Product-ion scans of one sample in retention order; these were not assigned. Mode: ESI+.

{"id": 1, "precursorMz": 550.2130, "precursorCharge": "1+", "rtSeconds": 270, "productMz": [149.0438, 167.0545, 221.0826, 225.0411, 227.0199, 239.0931, 281.0490, 285.0079, 295.1010, 299.0596, 313.1114, 355.0682, 359.0290, 369.1198], "h": [450, 154, 1000, 682, 49, 610, 149, 35, 225, 350, 55, 69, 24, 145]}

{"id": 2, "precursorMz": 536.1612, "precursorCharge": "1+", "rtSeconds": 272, "productMz": [149.0440, 167.0543, 221.0830, 223.0623, 225.0415, 239.0936, 281.0496, 299.0601, 326.9637, 341.0161, 344.9743, 359.0262, 415.0345, 503.1040], "h": [442, 155, 76, 83, 29, 63, 510, 1000, 29, 63, 219, 170, 361, 22]}

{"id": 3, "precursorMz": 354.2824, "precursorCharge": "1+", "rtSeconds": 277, "productMz": [103.0486, 137.0925, 175.0713, 211.0867, 267.0201, 294.2657, 295.1391, 309.1539, 310.0929, 318.2628, 319.2769, 322.1588, 336.2360, 337.2112], "h": [1000, 29, 908, 104, 205, 62, 49, 614, 38, 24, 51, 24, 266, 507]}

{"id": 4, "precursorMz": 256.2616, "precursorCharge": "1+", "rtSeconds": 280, "productMz": [137.0266, 141.0099, 156.1595, 159.0015, 172.0625, 179.1747, 194.1259, 195.1241, 196.1645, 197.1620, 199.1781, 220.1032, 238.2099, 239.0771], "h": [124, 194, 192, 594, 168, 153, 104, 134, 142, 191, 219, 358, 1000, 335]}

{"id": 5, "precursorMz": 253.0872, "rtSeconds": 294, "productMz": [137.0667, 138.1665, 151.0816, 178.1142, 179.0698, 183.2050, 193.1070, 193.9752, 196.1655, 207.2090, 211.1542, 217.0832, 235.1624, 236.1613], "h": [43, 255, 45, 197, 46, 48, 194, 77, 574, 106, 151, 168, 1000, 207]}

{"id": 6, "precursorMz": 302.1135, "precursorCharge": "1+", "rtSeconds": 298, "productMz": [156.1038, 199.1871, 239.1226, 241.3023, 243.0184, 244.0839, 256.2529, 257.1804, 258.9726, 266.1477, 270.2320, 274.2111, 284.2925, 285.1917], "h": [119, 111, 329, 325, 880, 372, 366, 578, 228, 133, 477, 130, 1000, 659]}

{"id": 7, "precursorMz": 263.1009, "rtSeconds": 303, "productMz": [123.1099, 146.0337, 149.0215, 161.0448, 165.0380, 166.9760, 188.1361, 192.0051, 201.1873, 203.0808, 205.2167, 219.9624, 245.2092, 246.0043], "h": [73, 47, 67, 67, 119, 77, 45, 45, 54, 178, 68, 55, 1000, 70]}

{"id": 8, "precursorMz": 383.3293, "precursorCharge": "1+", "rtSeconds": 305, "productMz": [137.0079, 163.1742, 175.2063, 239.1462, 247.2636, 257.2373, 296.3255, 323.1016, 325.2385, 337.1934, 347.4125, 365.2990, 366.3141, 367.2175], "h": [108, 367, 127, 102, 1000, 104, 93, 208, 202, 125, 134, 914, 181, 216]}

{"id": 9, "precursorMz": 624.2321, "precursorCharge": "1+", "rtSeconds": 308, "productMz": [140.8365, 149.0439, 167.0540, 209.0093, 221.0828, 225.0412, 227.0190, 239.0931, 281.0491, 295.1017, 299.0598, 313.1109, 355.0669, 369.1199], "h": [33, 471, 186, 54, 1000, 830, 60, 618, 214, 426, 366, 58, 85, 118]}

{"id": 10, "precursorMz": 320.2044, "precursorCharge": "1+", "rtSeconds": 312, "productMz": [157.0801, 180.0671, 244.0168, 251.2808, 257.1334, 261.0332, 263.1607, 275.1592, 276.1768, 277.1096, 278.9551, 293.3475, 302.1771, 303.1086], "h": [187, 198, 218, 326, 354, 644, 170, 360, 166, 326, 522, 250, 1000, 383]}

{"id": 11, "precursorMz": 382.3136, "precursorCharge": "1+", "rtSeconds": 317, "productMz": [103.0408, 175.1261, 247.1313, 284.1951, 295.1351, 313.2424, 319.1331, 322.2135, 323.1368, 337.2215, 347.2466, 350.0850, 364.1728, 365.1733], "h": [1000, 482, 336, 165, 119, 145, 170, 232, 236, 498, 208, 168, 374, 376]}

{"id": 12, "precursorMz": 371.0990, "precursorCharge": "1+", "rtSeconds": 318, "productMz": [101.0592, 111.0432, 116.9673, 128.9528, 129.0538, 149.0441, 184.8538, 195.0347, 268.2618, 268.9476, 281.0481, 285.0077, 299.0576, 355.0671], "h": [90, 106, 617, 66, 143, 76, 56, 1000, 54, 90, 45, 588, 62, 47]}

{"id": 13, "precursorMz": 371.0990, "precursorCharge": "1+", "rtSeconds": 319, "productMz": [129.0374, 146.9575, 194.9100, 241.1592, 259.1979, 268.2495, 329.0333, 353.1821, 354.9803, 355.9199], "h": [74, 114, 21, 101, 396, 38, 31, 96, 1000, 24]}

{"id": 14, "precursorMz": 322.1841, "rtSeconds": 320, "productMz": [143.1647, 154.0681, 202.1295, 202.9787, 203.9630, 217.1251, 234.0746, 262.0832, 277.0225, 278.8495, 290.2348, 304.1818, 305.2408, 306.0943], "h": [29, 20, 27, 27, 29, 26, 22, 30, 1000, 50, 47, 152, 168, 21]}

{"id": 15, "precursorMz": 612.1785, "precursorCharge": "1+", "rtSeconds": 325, "productMz": [149.0441, 221.0829, 223.0793, 239.0919, 281.0484, 285.0074, 286.0074, 287.0052, 299.0602, 301.0570, 355.0675, 356.0681, 357.0652, 420.9891], "h": [217, 304, 127, 181, 143, 497, 241, 338, 274, 235, 659, 408, 1000, 149]}

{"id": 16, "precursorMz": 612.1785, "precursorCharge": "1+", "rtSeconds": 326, "productMz": [221.1091, 267.0380, 299.2724, 354.9935, 355.9857, 357.0976, 357.9241, 509.1389, 526.8092, 552.0712, 568.9644, 579.0045, 594.4075, 595.2767], "h": [73, 74, 35, 354, 369, 1000, 33, 35, 55, 37, 30, 94, 154, 62]}

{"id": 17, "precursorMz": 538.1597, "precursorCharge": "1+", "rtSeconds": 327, "productMz": [149.0439, 151.0410, 167.0544, 281.0497, 282.0501, 283.0466, 299.0595, 300.0598, 301.0570, 344.9728, 345.9746, 346.9712, 361.0243, 417.0314], "h": [802, 213, 330, 432, 184, 481, 853, 411, 1000, 157, 127, 448, 171, 251]}

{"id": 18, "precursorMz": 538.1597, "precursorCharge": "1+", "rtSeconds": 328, "productMz": [280.9754, 282.1417, 283.0157, 298.9278, 475.0129, 493.4937, 503.7182, 505.0978, 520.1671, 521.0862], "h": [124, 57, 101, 26, 28, 29, 36, 311, 87, 1000]}

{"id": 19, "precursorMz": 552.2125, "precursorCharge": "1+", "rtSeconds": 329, "productMz": [221.1283, 222.2650, 223.1338, 295.1545, 296.1488, 297.1446, 369.1980, 371.1253, 444.4972, 445.3248, 507.6069, 519.1348, 534.3312, 535.1354], "h": [219, 89, 127, 148, 97, 189, 82, 229, 94, 149, 81, 76, 276, 1000]}

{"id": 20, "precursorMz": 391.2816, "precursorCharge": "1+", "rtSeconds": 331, "productMz": [71.0725, 113.1030, 148.9799, 167.0425, 261.0233, 279.1005, 347.8720, 355.2992, 373.1605, 374.1747], "h": [112, 258, 885, 238, 320, 1000, 20, 25, 93, 49]}

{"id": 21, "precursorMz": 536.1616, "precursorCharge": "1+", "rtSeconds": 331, "productMz": [149.0439, 167.0543, 221.0828, 223.0620, 225.0411, 239.0931, 281.0493, 299.0598, 326.9624, 341.0159, 344.9743, 359.0261, 415.0343, 503.1057], "h": [455, 166, 90, 78, 31, 61, 487, 1000, 23, 64, 224, 148, 410, 24]}

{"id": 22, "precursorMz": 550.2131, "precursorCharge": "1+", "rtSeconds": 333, "productMz": [149.0438, 167.0542, 209.0083, 221.0828, 225.0410, 227.0191, 239.0932, 281.0492, 285.0078, 295.1012, 299.0597, 313.1098, 355.0673, 369.1197], "h": [444, 156, 33, 1000, 656, 43, 668, 167, 47, 256, 377, 56, 82, 137]}

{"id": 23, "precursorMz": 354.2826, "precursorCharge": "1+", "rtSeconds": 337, "productMz": [103.0115, 175.0423, 267.0073, 294.0543, 309.2168, 336.2339, 337.2131], "h": [1000, 705, 66, 23, 34, 83, 426]}

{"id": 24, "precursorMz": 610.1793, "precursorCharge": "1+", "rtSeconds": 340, "productMz": [149.0438, 167.0543, 221.0828, 225.0408, 239.0932, 281.0491, 285.0078, 299.0597, 344.9738, 355.0676, 359.0245, 400.9818, 415.0340, 418.9917], "h": [164, 76, 295, 26, 179, 138, 429, 263, 72, 1000, 22, 103, 89, 103]}

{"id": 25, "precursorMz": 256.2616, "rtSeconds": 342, "productMz": [95.0771, 128.1630, 152.1610, 181.0881, 196.0054, 197.0020, 199.9733, 212.1541, 213.1482, 214.1619, 214.9457, 220.2595, 238.1700, 239.1104], "h": [89, 163, 166, 181, 116, 243, 346, 93, 113, 83, 82, 126, 1000, 616]}

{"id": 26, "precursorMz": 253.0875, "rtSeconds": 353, "productMz": [138.1463, 156.0703, 174.9121, 178.1681, 193.0241, 194.1018, 195.0880, 196.0844, 197.0174, 207.1295, 209.9461, 221.0629, 235.1296, 236.1912], "h": [202, 82, 36, 102, 63, 35, 108, 513, 53, 55, 42, 35, 1000, 196]}

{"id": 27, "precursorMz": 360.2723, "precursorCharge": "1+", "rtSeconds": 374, "productMz": [84.9770, 144.9702, 163.1953, 181.0921, 182.2020, 199.1690, 279.1126, 283.2254, 297.2600, 301.1628, 302.1372, 315.1476, 342.1844, 343.3106], "h": [253, 314, 103, 149, 33, 108, 35, 347, 94, 1000, 102, 121, 148, 72]}

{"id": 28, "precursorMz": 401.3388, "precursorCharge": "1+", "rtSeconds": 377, "productMz": [203.1243, 257.1070, 271.2898, 283.2660, 285.2307, 329.2722, 339.3236, 341.1378, 343.1265, 357.8277, 365.3736, 366.3296, 383.2744, 384.2593], "h": [58, 59, 43, 48, 40, 38, 40, 167, 63, 48, 439, 42, 1000, 167]}

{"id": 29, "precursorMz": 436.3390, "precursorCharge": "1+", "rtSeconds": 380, "productMz": [100.0874, 234.8775, 320.9720, 322.8873, 323.8986, 324.9359, 353.3073, 373.2503, 376.2305, 378.9986, 391.2448, 400.3239, 418.1383, 419.0958], "h": [34, 38, 36, 71, 37, 117, 28, 81, 44, 38, 1000, 28, 128, 125]}

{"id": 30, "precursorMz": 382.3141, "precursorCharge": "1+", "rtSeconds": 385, "productMz": [103.1233, 175.0789, 247.2256, 284.2800, 290.2269, 301.1547, 319.1686, 321.9794, 323.1743, 337.1601, 337.8874, 339.1957, 364.2517, 365.2355], "h": [1000, 541, 103, 92, 113, 124, 209, 169, 899, 759, 125, 92, 688, 439]}

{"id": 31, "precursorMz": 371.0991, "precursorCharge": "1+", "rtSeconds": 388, "productMz": [111.0434, 116.9673, 118.9828, 159.0144, 184.8544, 192.8962, 195.0347, 268.9480, 285.0076, 310.9940, 329.0044, 355.0684], "h": [21, 325, 22, 21, 22, 25, 1000, 78, 167, 57, 29, 53]}

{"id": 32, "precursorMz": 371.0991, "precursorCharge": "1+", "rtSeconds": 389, "productMz": [128.9907, 147.0604, 195.0082, 241.0728, 259.1290, 268.2122, 311.1292, 313.1362, 328.9361, 353.1395, 354.1398, 355.0329, 355.9857], "h": [69, 74, 36, 69, 269, 29, 32, 27, 185, 83, 24, 1000, 32]}

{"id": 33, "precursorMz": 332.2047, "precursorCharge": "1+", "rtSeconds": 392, "productMz": [113.0526, 254.0560, 255.0482, 269.1127, 274.2653, 276.2801, 287.1257, 288.6822, 290.2318, 291.1119, 296.3330, 300.1523, 314.1669, 315.1948], "h": [288, 158, 223, 155, 115, 153, 944, 314, 715, 133, 149, 178, 800, 1000]}

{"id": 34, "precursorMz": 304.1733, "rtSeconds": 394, "productMz": [113.0146, 244.0543, 244.9676, 247.1947, 259.0541, 260.9961, 286.0672, 287.0650, 287.9062], "h": [190, 55, 23, 29, 70, 26, 106, 1000, 29]}

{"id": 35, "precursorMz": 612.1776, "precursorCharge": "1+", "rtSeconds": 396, "productMz": [221.0295, 281.0213, 282.0907, 282.9977, 355.0148, 356.0438, 356.9514, 358.0331, 371.1499, 372.0270, 373.1351, 579.0989, 594.3282, 595.1085], "h": [38, 46, 42, 39, 639, 307, 1000, 29, 59, 72, 31, 137, 68, 101]}

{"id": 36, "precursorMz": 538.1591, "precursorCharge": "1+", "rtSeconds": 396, "productMz": [149.0436, 151.0403, 167.0542, 221.0832, 223.0763, 281.0490, 282.0494, 283.0459, 299.0595, 300.0594, 301.0568, 346.9712, 361.0244, 417.0312], "h": [681, 172, 297, 100, 100, 415, 177, 487, 763, 364, 1000, 237, 210, 675]}

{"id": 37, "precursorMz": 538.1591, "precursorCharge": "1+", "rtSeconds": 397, "productMz": [281.0870, 281.9993, 283.0656, 493.1900, 494.8913, 505.0148, 520.3064, 521.1176, 521.9841, 528.9195], "h": [70, 51, 155, 20, 39, 352, 108, 1000, 28, 22]}

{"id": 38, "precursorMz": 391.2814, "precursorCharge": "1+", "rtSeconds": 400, "productMz": [113.0917, 148.9915, 167.0456, 261.1442, 279.1814, 280.2256, 331.1392, 333.1855, 355.1855, 373.2292, 374.1772], "h": [341, 1000, 241, 135, 889, 34, 36, 34, 44, 166, 31]}

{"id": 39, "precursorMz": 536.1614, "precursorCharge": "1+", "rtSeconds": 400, "productMz": [149.0437, 167.0542, 184.0711, 221.0827, 223.0620, 225.0408, 239.0930, 281.0490, 299.0595, 326.9621, 341.0154, 344.9738, 359.0256, 415.0339], "h": [467, 176, 37, 93, 99, 46, 64, 448, 1000, 29, 58, 222, 166, 375]}

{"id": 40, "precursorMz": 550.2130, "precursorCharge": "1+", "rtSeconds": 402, "productMz": [149.0439, 167.0543, 184.0693, 221.0827, 225.0411, 227.0218, 239.0931, 281.0489, 295.1014, 299.0596, 313.1154, 355.0675, 359.0248, 369.1198], "h": [435, 200, 27, 1000, 634, 44, 638, 174, 209, 366, 29, 73, 42, 75]}

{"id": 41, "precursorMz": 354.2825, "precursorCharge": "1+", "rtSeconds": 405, "productMz": [103.0473, 175.0618, 211.1561, 267.0466, 319.1714, 336.1560, 337.2432], "h": [1000, 790, 22, 61, 27, 87, 438]}

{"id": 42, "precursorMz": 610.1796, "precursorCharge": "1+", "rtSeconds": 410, "productMz": [149.0439, 167.0544, 221.0829, 225.0412, 239.0933, 281.0494, 285.0080, 299.0599, 344.9746, 355.0677, 373.0786, 400.9821, 415.0341, 418.9926], "h": [168, 64, 266, 30, 150, 106, 333, 249, 63, 1000, 20, 101, 105, 86]}

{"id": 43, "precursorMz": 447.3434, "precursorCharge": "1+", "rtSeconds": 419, "productMz": [141.0730, 289.0461, 293.1660, 307.1414, 351.2336, 387.1437, 387.8471, 402.2074, 411.3411, 417.4302, 429.1709, 430.1014, 431.0437, 431.9810], "h": [506, 817, 50, 161, 49, 115, 115, 46, 47, 75, 434, 179, 1000, 65]}

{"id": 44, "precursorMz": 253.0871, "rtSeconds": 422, "productMz": [138.0258, 178.1448, 193.0917, 194.2207, 195.0677, 196.0990, 197.0132, 207.2063, 209.2306, 210.9728, 217.1612, 221.2230, 235.2090, 236.2241], "h": [290, 234, 108, 68, 67, 655, 131, 79, 48, 267, 82, 60, 1000, 406]}

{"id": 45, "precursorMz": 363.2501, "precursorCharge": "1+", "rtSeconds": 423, "productMz": [148.9628, 174.1356, 221.0648, 247.0184, 265.1599, 277.2611, 300.0440, 303.0567, 305.1170, 318.9343, 319.8654, 327.3449, 345.1715, 346.1609], "h": [250, 38, 46, 1000, 228, 94, 68, 99, 110, 102, 72, 52, 517, 90]}

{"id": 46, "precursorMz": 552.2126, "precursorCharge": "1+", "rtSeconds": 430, "productMz": [221.0741, 221.9803, 223.0533, 296.9945, 369.0528, 370.1803, 371.1707, 443.9443, 445.0658, 508.1053, 508.8828, 519.2366, 533.9984, 535.1967], "h": [216, 57, 163, 73, 128, 77, 265, 74, 243, 80, 78, 78, 121, 1000]}

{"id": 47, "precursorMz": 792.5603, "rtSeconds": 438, "productMz": [465.2650, 605.6860, 606.5866, 607.5814, 608.4971, 651.6185, 694.5475, 775.6425, 783.3597], "h": [25, 248, 171, 1000, 66, 122, 41, 23, 33]}

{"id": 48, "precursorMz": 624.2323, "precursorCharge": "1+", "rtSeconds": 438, "productMz": [149.0438, 159.1958, 167.0539, 221.0824, 225.0409, 227.0190, 239.0930, 281.0499, 285.0084, 295.1013, 299.0590, 301.8200, 355.0649, 388.0512], "h": [639, 33, 267, 865, 1000, 57, 670, 163, 65, 103, 429, 35, 49, 35]}

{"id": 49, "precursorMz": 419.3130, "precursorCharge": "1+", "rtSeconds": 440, "productMz": [127.1324, 148.8795, 157.0965, 275.1073, 293.1021, 301.1365, 347.2375, 356.1091, 359.0797, 359.9878, 361.0525, 374.0833, 374.9353, 402.4795], "h": [498, 180, 122, 1000, 255, 117, 109, 178, 303, 177, 101, 239, 191, 161]}

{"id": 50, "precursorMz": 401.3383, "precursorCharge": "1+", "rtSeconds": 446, "productMz": [161.1312, 199.1237, 203.1541, 253.2659, 257.1905, 275.2371, 325.1730, 337.2292, 341.1994, 342.2011, 355.3460, 356.3380, 383.2972, 384.2799], "h": [46, 43, 48, 80, 78, 48, 69, 43, 105, 76, 49, 63, 1000, 161]}

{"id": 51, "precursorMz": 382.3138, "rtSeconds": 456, "productMz": [103.0525, 130.9506, 175.0854, 284.2703, 319.2816, 322.2268, 323.0076, 337.1812, 338.8800, 340.1147, 340.9993, 347.1260, 364.3168, 365.3085], "h": [1000, 90, 421, 212, 113, 77, 91, 208, 101, 104, 138, 125, 407, 436]}

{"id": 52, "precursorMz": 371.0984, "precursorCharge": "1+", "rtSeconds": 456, "productMz": [111.0432, 116.9673, 128.9525, 129.0540, 149.0443, 192.8963, 195.0347, 268.9476, 285.0078, 310.9935, 329.0049, 355.0674], "h": [35, 193, 34, 41, 22, 24, 1000, 93, 260, 59, 56, 128]}

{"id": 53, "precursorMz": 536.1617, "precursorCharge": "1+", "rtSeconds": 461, "productMz": [149.0438, 167.0542, 221.0826, 223.0621, 225.0413, 239.0928, 281.0492, 299.0597, 326.9625, 341.0163, 344.9741, 355.0671, 359.0257, 415.0341], "h": [486, 189, 101, 105, 40, 58, 496, 1000, 27, 53, 224, 22, 158, 377]}

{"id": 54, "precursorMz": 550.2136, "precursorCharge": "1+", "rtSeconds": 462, "productMz": [149.0438, 167.0543, 209.0088, 221.0828, 225.0411, 227.0210, 239.0932, 281.0491, 285.0064, 295.1014, 299.0597, 355.0681, 359.0275, 369.1185], "h": [495, 205, 23, 1000, 629, 42, 665, 182, 33, 294, 395, 109, 36, 135]}

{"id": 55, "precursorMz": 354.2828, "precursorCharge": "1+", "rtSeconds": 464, "productMz": [103.0817, 175.0432, 175.8520, 267.0458, 295.1236, 309.1199, 336.1421, 337.2071], "h": [1000, 616, 22, 62, 31, 27, 69, 371]}

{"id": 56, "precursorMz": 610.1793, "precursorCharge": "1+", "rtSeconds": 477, "productMz": [149.0438, 167.0542, 221.0827, 225.0412, 239.0932, 281.0490, 285.0078, 299.0597, 344.9738, 355.0674, 373.0775, 400.9816, 415.0352, 418.9918], "h": [187, 67, 254, 27, 207, 132, 445, 272, 67, 1000, 26, 114, 81, 85]}

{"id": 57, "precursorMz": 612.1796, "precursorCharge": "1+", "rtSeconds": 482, "productMz": [149.0437, 221.0827, 223.0785, 239.0930, 285.0077, 286.0079, 287.0050, 299.0592, 301.0564, 355.0673, 356.0684, 357.0653, 402.9805, 420.9908], "h": [173, 254, 146, 184, 279, 105, 259, 246, 128, 603, 359, 1000, 126, 109]}

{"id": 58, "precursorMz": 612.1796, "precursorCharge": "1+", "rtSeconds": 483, "productMz": [221.1408, 281.0399, 354.9925, 356.0246, 357.0546, 371.1710, 556.0465, 567.6356, 568.9691, 579.1088, 580.2161, 593.6451, 594.5811, 595.2752], "h": [51, 49, 521, 432, 1000, 63, 120, 91, 57, 81, 61, 76, 111, 76]}

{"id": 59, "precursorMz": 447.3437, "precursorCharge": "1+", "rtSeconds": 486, "productMz": [149.0224, 329.1625, 335.0416, 344.1862, 345.1587, 346.1657, 360.1820, 361.1866, 373.1895, 374.1969, 389.2199, 391.1047], "h": [33, 33, 38, 57, 51, 317, 56, 27, 36, 135, 1000, 254]}

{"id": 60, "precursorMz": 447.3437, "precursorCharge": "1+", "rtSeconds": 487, "productMz": [99.0867, 141.1534, 149.0692, 289.1481, 307.1908, 387.1266, 389.1737, 390.2036, 391.1311, 402.9464, 403.8701, 429.2164, 431.0900], "h": [26, 83, 30, 141, 39, 23, 1000, 50, 209, 36, 22, 42, 182]}

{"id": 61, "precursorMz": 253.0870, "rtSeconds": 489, "productMz": [138.1079, 139.1117, 151.1699, 154.0513, 178.2148, 193.1068, 195.0991, 196.0786, 197.1326, 207.1683, 211.0171, 217.1174, 235.1508, 236.1230], "h": [308, 45, 44, 49, 103, 165, 56, 650, 74, 46, 167, 118, 1000, 213]}

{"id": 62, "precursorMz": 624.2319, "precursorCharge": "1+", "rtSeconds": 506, "productMz": [102.9654, 128.0751, 149.0438, 167.0541, 209.0099, 221.0827, 225.0410, 227.0200, 239.0931, 281.0492, 285.0079, 295.0990, 299.0595, 355.0664], "h": [33, 33, 499, 212, 55, 881, 1000, 93, 578, 202, 34, 65, 409, 38]}

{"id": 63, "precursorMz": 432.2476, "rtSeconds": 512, "productMz": [98.9837, 208.9517, 210.9483, 331.1283, 387.1905], "h": [281, 57, 69, 1000, 932]}

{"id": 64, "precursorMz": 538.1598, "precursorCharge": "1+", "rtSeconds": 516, "productMz": [104.1062, 149.0437, 151.0405, 167.0544, 184.0721, 281.0494, 282.0500, 283.0468, 299.0593, 300.0602, 301.0569, 346.9710, 361.0238, 417.0316], "h": [205, 743, 208, 254, 274, 387, 162, 387, 794, 357, 1000, 288, 222, 821]}

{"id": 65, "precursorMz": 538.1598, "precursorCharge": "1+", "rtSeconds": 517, "productMz": [223.0502, 281.0301, 282.0194, 283.0296, 479.3734, 493.9532, 494.9617, 504.9995, 520.2070, 521.1113, 521.8649], "h": [35, 83, 44, 97, 22, 51, 25, 395, 177, 1000, 37]}

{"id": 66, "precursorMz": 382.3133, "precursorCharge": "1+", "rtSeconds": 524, "productMz": [103.0525, 175.1067, 241.0096, 284.2743, 290.0524, 319.1774, 322.0076, 323.1908, 337.2448, 338.0887, 338.9544, 340.0504, 364.1005, 365.2083], "h": [1000, 881, 120, 199, 111, 207, 120, 226, 489, 208, 266, 170, 636, 502]}

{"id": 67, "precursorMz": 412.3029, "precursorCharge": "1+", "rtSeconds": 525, "productMz": [103.1332, 145.0797, 191.1301, 209.1481, 215.1329, 251.0936, 335.2130, 352.2236, 353.2095, 367.2727, 367.8806, 368.9890, 394.4130, 395.3574], "h": [206, 179, 761, 416, 224, 252, 235, 218, 1000, 245, 194, 190, 887, 269]}

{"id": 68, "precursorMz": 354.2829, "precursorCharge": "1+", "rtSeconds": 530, "productMz": [103.0282, 175.0467, 267.0302, 309.2378, 319.2359, 336.1278, 337.1734], "h": [1000, 684, 27, 33, 27, 65, 376]}

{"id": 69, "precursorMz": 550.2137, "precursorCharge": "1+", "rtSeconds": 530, "productMz": [149.0438, 167.0543, 221.0828, 225.0413, 227.0211, 239.0932, 281.0489, 285.0067, 295.1012, 299.0599, 313.1132, 355.0664, 359.0255, 369.1193], "h": [459, 146, 1000, 605, 38, 638, 154, 23, 276, 388, 55, 98, 25, 115]}

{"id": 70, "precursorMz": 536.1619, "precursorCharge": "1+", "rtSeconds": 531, "productMz": [149.0438, 167.0542, 184.0721, 221.0828, 223.0620, 225.0408, 239.0930, 281.0491, 299.0596, 326.9639, 341.0161, 344.9741, 359.0259, 415.0343], "h": [545, 206, 156, 92, 70, 72, 69, 502, 1000, 34, 61, 340, 148, 157]}

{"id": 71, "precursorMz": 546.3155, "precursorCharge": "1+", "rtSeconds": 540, "productMz": [141.9931, 160.1196, 361.3736, 405.2095, 427.1080, 460.1443, 461.0408, 472.4812, 483.2399, 486.1106, 501.6663, 514.8682, 528.1887, 529.2565], "h": [303, 705, 126, 60, 46, 43, 52, 38, 120, 129, 143, 71, 1000, 236]}

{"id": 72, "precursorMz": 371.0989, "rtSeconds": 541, "productMz": [111.0435, 116.9674, 128.9531, 129.0537, 149.0432, 159.0144, 192.8965, 195.0348, 268.9479, 285.0078, 310.9942, 329.0050, 353.0422, 355.0675], "h": [30, 136, 20, 30, 24, 26, 28, 1000, 77, 248, 84, 107, 42, 262]}

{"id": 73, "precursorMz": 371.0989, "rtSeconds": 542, "productMz": [128.9230, 147.0508, 241.0527, 259.1285, 268.3177, 311.1449, 327.2059, 328.9900, 353.1108, 354.3557, 355.0101, 355.9120], "h": [61, 61, 117, 260, 39, 80, 21, 67, 120, 41, 1000, 23]}

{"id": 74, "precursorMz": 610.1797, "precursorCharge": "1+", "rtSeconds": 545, "productMz": [149.0439, 167.0544, 221.0828, 225.0410, 239.0932, 281.0493, 285.0080, 299.0599, 344.9737, 355.0677, 400.9816, 415.0345, 418.9918], "h": [148, 46, 242, 32, 149, 126, 295, 208, 53, 1000, 87, 85, 78]}

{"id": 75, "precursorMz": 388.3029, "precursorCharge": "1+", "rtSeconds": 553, "productMz": [85.0782, 145.1568, 146.0576, 312.2112, 326.0562, 329.2100, 330.2502, 332.0751, 333.0676, 344.2842, 345.0338, 348.1362, 371.2097, 372.1746], "h": [266, 147, 206, 525, 124, 471, 678, 347, 1000, 343, 144, 147, 455, 207]}

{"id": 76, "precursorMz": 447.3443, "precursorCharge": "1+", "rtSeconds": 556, "productMz": [149.0222, 255.2116, 273.2206, 329.1632, 344.1866, 345.1580, 346.1654, 360.1802, 361.0242, 361.1888, 373.1884, 374.1967, 389.2197, 391.1034], "h": [68, 29, 53, 67, 94, 141, 399, 68, 28, 95, 67, 161, 1000, 92]}

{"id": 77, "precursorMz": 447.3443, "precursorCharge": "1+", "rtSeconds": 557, "productMz": [99.0922, 141.0743, 289.0833, 307.1913, 343.0315, 374.1501, 387.1789, 389.1907, 390.1341, 391.0855, 402.6899, 429.2461, 430.1428, 431.1236], "h": [37, 128, 223, 88, 25, 45, 42, 1000, 27, 51, 41, 79, 60, 282]}

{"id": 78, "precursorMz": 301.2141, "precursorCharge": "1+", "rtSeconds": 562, "productMz": [159.1982, 173.0704, 187.2084, 199.1408, 215.1361, 240.2608, 241.1215, 242.0931, 244.2413, 255.2546, 259.2415, 265.2213, 283.1755, 284.1382], "h": [86, 90, 65, 68, 58, 195, 317, 85, 137, 356, 83, 344, 1000, 59]}

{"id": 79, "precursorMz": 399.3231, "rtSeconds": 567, "productMz": [199.0749, 247.2486, 253.1777, 255.1361, 269.1839, 273.2408, 287.2379, 299.1466, 341.2246, 354.3442, 355.0017, 363.3685, 381.3676, 382.1807], "h": [149, 39, 55, 415, 95, 126, 70, 912, 49, 41, 38, 88, 1000, 96]}

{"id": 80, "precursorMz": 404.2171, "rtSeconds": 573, "productMz": [210.1117, 298.1599, 299.1122, 323.0080, 329.1283, 341.1796, 344.0641, 345.1896, 347.1424, 359.3512, 360.9333, 369.4027, 386.2220, 387.3661], "h": [213, 123, 166, 140, 157, 565, 125, 158, 174, 420, 235, 204, 1000, 710]}

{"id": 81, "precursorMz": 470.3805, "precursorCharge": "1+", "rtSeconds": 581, "productMz": [286.1392, 381.3211, 399.3209, 407.4109, 411.2330, 412.1391, 413.3526, 417.2362, 425.1780, 427.0170, 435.0432, 452.1861, 453.1878, 456.2217], "h": [82, 239, 765, 106, 86, 50, 44, 1000, 107, 87, 371, 155, 435, 223]}

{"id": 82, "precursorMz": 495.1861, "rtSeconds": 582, "productMz": [108.0615, 179.0461, 181.0248, 195.0389, 206.8758, 209.0563, 255.1686, 275.0154, 283.1073, 308.7843, 313.1178, 369.1802, 439.1256, 495.1874], "h": [34, 41, 113, 60, 30, 40, 44, 30, 121, 31, 393, 673, 966, 1000]}

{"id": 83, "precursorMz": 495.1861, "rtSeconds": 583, "productMz": [323.2215, 349.3050, 369.2372, 435.0096, 437.9645, 439.1321, 440.1744, 449.2833, 450.8488, 452.1311, 470.0366, 477.1842, 477.9360, 478.5442], "h": [42, 45, 94, 100, 56, 1000, 130, 42, 197, 55, 49, 234, 103, 46]}

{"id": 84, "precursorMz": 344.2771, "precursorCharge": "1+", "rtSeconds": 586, "productMz": [85.0231, 183.1386, 281.2217, 284.0181, 285.1422, 286.1781, 299.1909, 326.1308, 327.2381], "h": [182, 129, 26, 61, 1000, 128, 117, 104, 76]}

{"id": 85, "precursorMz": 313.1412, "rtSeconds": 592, "productMz": [91.0203, 148.9821, 175.0555, 183.0529, 205.0902, 238.2079, 239.1213, 253.1237, 257.0227, 267.1539, 269.0570, 271.2194, 281.2654, 295.2272], "h": [223, 269, 93, 83, 1000, 83, 180, 270, 407, 142, 84, 157, 135, 419]}

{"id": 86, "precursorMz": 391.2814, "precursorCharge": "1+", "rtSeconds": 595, "productMz": [71.0790, 113.1007, 149.0047, 167.0627, 189.1404, 261.0864, 279.1115, 279.9658, 297.2309, 330.9681, 333.3127, 346.0661, 347.0766, 373.1896], "h": [131, 315, 954, 244, 28, 266, 1000, 25, 25, 44, 196, 33, 31, 132]}

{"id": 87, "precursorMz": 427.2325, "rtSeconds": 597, "productMz": [100.9722, 111.0988, 128.9786, 141.0349, 269.1724, 287.1790, 367.0652, 368.1090, 368.9574, 382.9676, 384.1500, 409.2296, 410.1466], "h": [22, 44, 142, 26, 1000, 236, 43, 22, 27, 39, 20, 73, 32]}

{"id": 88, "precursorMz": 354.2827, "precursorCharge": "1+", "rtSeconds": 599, "productMz": [103.0044, 175.0065, 199.0356, 255.1263, 267.0414, 299.1486, 309.2132, 336.2148, 337.1654], "h": [1000, 639, 23, 53, 28, 29, 26, 75, 368]}

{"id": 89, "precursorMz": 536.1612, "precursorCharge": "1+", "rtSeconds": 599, "productMz": [149.0438, 167.0543, 184.0722, 221.0828, 223.0621, 225.0409, 239.0933, 281.0492, 299.0597, 326.9628, 341.0155, 344.9740, 359.0255, 415.0341], "h": [428, 168, 58, 79, 99, 36, 60, 497, 1000, 25, 69, 228, 168, 370]}

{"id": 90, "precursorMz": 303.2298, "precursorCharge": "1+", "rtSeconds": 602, "productMz": [137.1480, 149.0767, 175.1718, 189.1240, 201.0668, 215.1280, 221.1579, 233.2102, 243.1259, 247.1826, 257.2366, 267.2713, 285.1796, 286.2515], "h": [24, 29, 30, 29, 109, 36, 33, 28, 86, 36, 69, 231, 1000, 70]}

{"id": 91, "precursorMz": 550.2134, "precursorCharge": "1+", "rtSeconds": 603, "productMz": [149.0439, 167.0543, 207.0283, 221.0828, 225.0411, 227.0228, 239.0932, 281.0500, 295.1016, 299.0596, 313.1107, 355.0681, 369.1206, 481.2167], "h": [475, 194, 24, 1000, 639, 41, 649, 174, 253, 422, 42, 78, 124, 23]}

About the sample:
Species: Mus musculus
Material: lung
Method: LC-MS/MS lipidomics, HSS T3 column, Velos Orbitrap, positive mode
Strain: C57BL/6J
Study: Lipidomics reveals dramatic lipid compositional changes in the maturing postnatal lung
